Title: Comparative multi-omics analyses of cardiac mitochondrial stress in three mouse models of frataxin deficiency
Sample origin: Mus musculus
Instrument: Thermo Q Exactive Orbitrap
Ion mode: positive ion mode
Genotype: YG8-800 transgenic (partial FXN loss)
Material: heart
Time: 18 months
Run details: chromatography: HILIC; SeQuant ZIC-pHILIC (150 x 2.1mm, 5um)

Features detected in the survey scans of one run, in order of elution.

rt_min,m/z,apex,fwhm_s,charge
11.27,74.096,3.4e5,24,-
11.27,263.049,1.2e5,13,-
11.27,132.081,1.0e5,8,-
11.27,195.122,8.7e4,16,-
11.27,164.056,5.8e4,10,-
11.27,343.164,4.8e4,45,-
11.27,219.097,3.9e4,8,-
11.29,428.178,3.1e5,8,-
11.29,264.047,1.3e5,14,-
11.29,156.042,8.6e4,13,-
11.29,120.102,7.3e4,19,-
11.29,553.117,6.7e4,10,-
11.29,357.122,6.1e4,19,-
11.29,430.159,3.6e4,6,-
11.29,685.202,3.4e4,11,-
11.29,845.121,3.4e4,8,-
11.29,225.196,3.2e4,10,-
11.31,270.100,3.4e5,11,-
11.31,347.148,7.9e4,13,-
11.31,290.079,7.7e4,14,-
11.31,134.081,6.3e4,11,-
11.31,595.157,5.5e4,8,-
11.31,274.212,4.5e4,7,-
11.31,94.052,3.6e4,6,-
11.31,287.036,3.4e4,5,-
11.31,238.092,3.3e4,14,-
11.34,491.156,3.4e5,11,1
11.34,456.200,1.2e5,8,1
11.34,219.108,6.4e4,8,-
11.34,366.143,4.3e4,7,-
11.34,134.071,3.8e4,11,-
11.34,76.020,3.4e4,16,-
11.34,155.118,3.2e4,29,-
11.34,113.107,3.0e4,11,-
11.34,70.065,2.9e4,13,-
11.36,84.044,4.2e5,5,-
11.36,233.059,2.5e5,13,-
11.36,76.021,1.1e5,13,-
11.36,232.129,4.4e4,10,-
11.36,291.118,3.0e4,7,-
